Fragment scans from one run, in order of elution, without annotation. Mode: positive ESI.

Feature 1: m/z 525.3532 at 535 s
(89.056 | 3) (124.084 | 4) (177.110 | 4) (231.083 | 3) (289.165 | 5) (333.191 | 8) (377.212 | 6) (419.229 | 3) (522.603 | 7) (522.841 | 3) (523.610 | 5) (525.352 | 100)

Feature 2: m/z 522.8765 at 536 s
(133.086 | 30) (177.117 | 52) (289.165 | 100) (333.186 | 92) (377.216 | 77)

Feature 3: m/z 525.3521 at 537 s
(133.086 | 5) (177.117 | 3) (289.157 | 5) (333.191 | 5) (377.218 | 4) (378.221 | 2) (429.296 | 2) (522.598 | 5) (525.352 | 100)

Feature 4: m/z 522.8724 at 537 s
(133.088 | 65) (289.166 | 100) (333.192 | 75) (377.219 | 48) (378.216 | 49) (399.274 | 35)

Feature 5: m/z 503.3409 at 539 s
(89.061 | 4) (133.086 | 7) (289.166 | 4) (333.190 | 8) (377.214 | 5) (419.228 | 3) (500.341 | 3) (503.338 | 100)

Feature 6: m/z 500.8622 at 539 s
(89.062 | 44) (133.088 | 91) (144.078 | 40) (289.161 | 80) (333.188 | 100) (377.217 | 60) (499.352 | 47)

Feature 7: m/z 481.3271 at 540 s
(333.184 | 10) (377.214 | 7) (481.323 | 100)

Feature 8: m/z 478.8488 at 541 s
(133.085 | 69) (289.164 | 100) (377.223 | 85) (421.249 | 71)

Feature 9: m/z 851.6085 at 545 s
(177.116 | 1) (231.085 | 1) (652.529 | 1) (851.608 | 100)

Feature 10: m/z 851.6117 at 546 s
(89.061 | 1) (231.087 | 1) (851.608 | 100)

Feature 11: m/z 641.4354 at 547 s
(177.115 | 3) (389.255 | 5) (447.295 | 3) (505.333 | 3) (563.383 | 3) (641.436 | 100)

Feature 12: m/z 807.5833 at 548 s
(337.105 | 3) (644.021 | 1) (807.583 | 100)

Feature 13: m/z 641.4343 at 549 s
(117.094 | 3) (447.296 | 3) (505.340 | 3) (621.420 | 3) (641.436 | 100)

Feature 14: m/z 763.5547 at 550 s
(184.075 | 1) (365.134 | 2) (366.143 | 1) (763.558 | 100)

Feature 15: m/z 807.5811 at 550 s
(807.581 | 100)

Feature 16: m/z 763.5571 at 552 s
(365.143 | 5) (366.146 | 2) (423.348 | 4) (760.005 | 2) (760.500 | 2) (763.555 | 100)

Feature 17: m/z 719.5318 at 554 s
(719.529 | 100)

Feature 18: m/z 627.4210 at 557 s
(133.085 | 5) (177.116 | 5) (333.193 | 6) (377.215 | 5) (416.962 | 4) (542.018 | 11) (560.019 | 5) (624.035 | 100) (625.040 | 18) (627.419 | 97)

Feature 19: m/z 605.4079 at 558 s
(289.167 | 3) (333.191 | 4) (377.212 | 4) (419.227 | 3) (605.407 | 100)

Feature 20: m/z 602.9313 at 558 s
(133.085 | 98) (177.110 | 95) (333.191 | 100)

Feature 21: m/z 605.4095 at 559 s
(289.160 | 5) (377.220 | 8) (605.408 | 100)

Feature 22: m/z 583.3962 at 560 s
(133.089 | 3) (203.055 | 4) (333.192 | 10) (558.016 | 4) (583.393 | 100)

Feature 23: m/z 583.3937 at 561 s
(333.190 | 4) (377.218 | 3) (558.022 | 7) (583.394 | 100)

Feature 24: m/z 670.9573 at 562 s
(117.093 | 14) (133.086 | 6) (447.293 | 6) (564.389 | 5) (670.960 | 100)

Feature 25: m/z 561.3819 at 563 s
(282.281 | 3) (333.190 | 9) (377.208 | 4) (559.521 | 3) (561.381 | 100)

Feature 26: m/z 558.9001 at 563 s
(117.090 | 57) (144.074 | 49) (177.109 | 53) (289.167 | 66) (333.184 | 76) (377.210 | 100)

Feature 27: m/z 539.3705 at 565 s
(102.070 | 3) (133.086 | 3) (203.049 | 4) (333.187 | 3) (377.214 | 3) (536.616 | 3) (537.258 | 2) (539.368 | 100)

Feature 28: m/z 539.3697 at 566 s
(203.049 | 3) (282.285 | 3) (289.165 | 3) (333.189 | 7) (377.221 | 4) (536.618 | 5) (539.366 | 100)

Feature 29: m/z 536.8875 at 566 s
(89.059 | 82) (203.058 | 100) (289.165 | 93)

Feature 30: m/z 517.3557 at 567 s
(517.355 | 100)

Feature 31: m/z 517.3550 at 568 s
(517.352 | 100)

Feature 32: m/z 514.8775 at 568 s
(124.081 | 51) (133.084 | 51) (185.044 | 53) (377.216 | 100)

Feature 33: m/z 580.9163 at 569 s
(133.087 | 100) (333.188 | 83) (377.219 | 96) (579.360 | 86)

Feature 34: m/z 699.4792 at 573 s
(337.103 | 4) (447.298 | 4) (699.478 | 100)

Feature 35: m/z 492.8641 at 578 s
(377.213 | 100)

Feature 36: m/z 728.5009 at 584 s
(175.135 | 6) (337.103 | 8) (505.336 | 5) (728.499 | 100)

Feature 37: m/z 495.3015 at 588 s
(363.198 | 1) (495.301 | 100)

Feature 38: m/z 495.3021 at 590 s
(492.554 | 5) (495.301 | 100)

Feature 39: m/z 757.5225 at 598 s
(117.091 | 6) (389.248 | 3) (447.301 | 3) (505.335 | 4) (563.383 | 6) (754.025 | 4) (755.463 | 4) (757.519 | 100)

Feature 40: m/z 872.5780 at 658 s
(87.045 | 4) (99.084 | 3) (175.135 | 3) (190.903 | 9) (200.124 | 4) (203.053 | 4) (203.129 | 3) (359.207 | 4) (365.115 | 4) (417.246 | 2) (475.284 | 4) (533.338 | 3) (591.375 | 3) (649.420 | 4) (707.463 | 5) (765.517 | 2) (766.504 | 3) (823.547 | 3) (872.576 | 100)

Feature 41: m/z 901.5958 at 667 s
(99.081 | 2) (190.904 | 4) (200.124 | 3) (337.103 | 2) (341.192 | 2) (417.249 | 3) (475.286 | 4) (476.288 | 2) (533.333 | 4) (591.380 | 4) (592.386 | 2) (649.416 | 4) (707.456 | 3) (708.467 | 2) (765.496 | 3) (766.491 | 2) (823.541 | 2) (881.589 | 3) (899.101 | 2) (899.582 | 2) (899.624 | 3) (901.598 | 100)

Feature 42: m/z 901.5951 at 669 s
(190.908 | 3) (203.056 | 2) (231.083 | 3) (337.112 | 4) (417.254 | 3) (475.290 | 6) (533.311 | 3) (591.359 | 3) (649.425 | 4) (707.453 | 4) (765.498 | 3) (766.487 | 4) (881.572 | 3) (899.128 | 2) (901.596 | 100)

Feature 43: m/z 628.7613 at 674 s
(132.987 | 5) (190.905 | 10) (447.299 | 4) (621.403 | 5) (625.383 | 5) (628.757 | 100)

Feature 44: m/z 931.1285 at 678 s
(200.123 | 3) (229.145 | 4) (337.106 | 2) (359.208 | 4) (416.775 | 2) (417.252 | 4) (475.288 | 5) (533.340 | 4) (591.371 | 4) (649.413 | 3) (650.415 | 3) (707.453 | 6) (765.500 | 4) (823.541 | 4) (928.132 | 5) (928.638 | 7) (929.131 | 3) (931.119 | 100)

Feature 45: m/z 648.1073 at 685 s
(337.106 | 39) (447.292 | 7) (563.376 | 5) (645.563 | 5) (648.106 | 100)

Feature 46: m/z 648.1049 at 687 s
(175.136 | 4) (233.180 | 5) (284.815 | 6) (337.108 | 21) (338.111 | 6) (438.284 | 4) (447.298 | 4) (467.311 | 4) (467.819 | 3) (621.417 | 4) (632.428 | 6) (648.103 | 100)

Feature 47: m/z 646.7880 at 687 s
(135.003 | 21) (337.107 | 100) (447.300 | 34) (510.331 | 28)

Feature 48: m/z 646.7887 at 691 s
(284.813 | 20) (337.106 | 100) (389.249 | 22) (447.297 | 18) (621.419 | 18) (632.095 | 19)

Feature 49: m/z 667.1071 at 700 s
(184.891 | 5) (284.816 | 6) (311.300 | 6) (417.247 | 5) (423.268 | 7) (533.336 | 6) (651.436 | 10) (651.772 | 5) (667.104 | 100)

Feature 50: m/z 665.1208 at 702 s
(158.965 | 98) (190.900 | 64) (284.816 | 67) (409.265 | 89) (438.301 | 100) (481.309 | 65) (496.332 | 80) (649.411 | 82) (651.773 | 84) (652.437 | 75)

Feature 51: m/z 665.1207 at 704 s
(90.977 | 53) (136.061 | 71) (158.964 | 69) (389.251 | 52) (417.249 | 42) (481.810 | 44) (649.413 | 50) (651.441 | 100) (651.768 | 54) (652.095 | 38)

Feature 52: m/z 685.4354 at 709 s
(552.335 | 1) (685.437 | 100)

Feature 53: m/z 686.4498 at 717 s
(117.093 | 3) (452.284 | 6) (510.330 | 5) (533.328 | 5) (591.356 | 3) (649.414 | 3) (670.790 | 3) (683.432 | 4) (683.955 | 5) (686.450 | 100)

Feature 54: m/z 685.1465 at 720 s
(409.272 | 54) (452.288 | 55) (649.412 | 53) (671.114 | 100) (671.453 | 47) (679.459 | 53) (683.443 | 79)

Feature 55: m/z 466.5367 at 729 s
(132.994 | 5) (242.293 | 5) (466.535 | 100)

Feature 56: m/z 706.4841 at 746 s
(132.988 | 6) (135.005 | 6) (162.051 | 6) (226.953 | 10) (337.108 | 5) (447.295 | 5) (706.484 | 100)

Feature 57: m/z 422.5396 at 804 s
(131.000 | 97) (149.013 | 100) (167.022 | 57) (266.911 | 12) (289.946 | 16) (318.989 | 14)

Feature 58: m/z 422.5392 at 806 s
(56.969 | 12) (98.977 | 19) (112.994 | 20) (131.002 | 100) (149.014 | 100) (167.022 | 48) (234.905 | 13) (373.966 | 15) (393.977 | 13) (413.980 | 12) (415.977 | 15)

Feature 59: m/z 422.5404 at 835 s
(131.006 | 37) (149.010 | 100) (164.985 | 16) (167.026 | 43)

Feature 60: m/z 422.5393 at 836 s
(131.002 | 73) (149.014 | 100) (167.018 | 18) (377.015 | 17)

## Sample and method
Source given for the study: food fermentation metagenome
MS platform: maXis
Preparation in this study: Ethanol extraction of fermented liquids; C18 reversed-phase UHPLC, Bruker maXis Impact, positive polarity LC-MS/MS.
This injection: food ontology: plant; extract: ethanol; setting: beverage; material: Beer; method: C18 RP-UHPLC, positive mode, maXis Impact
Project: GFOP - Food - Plate3 fermentedLQ
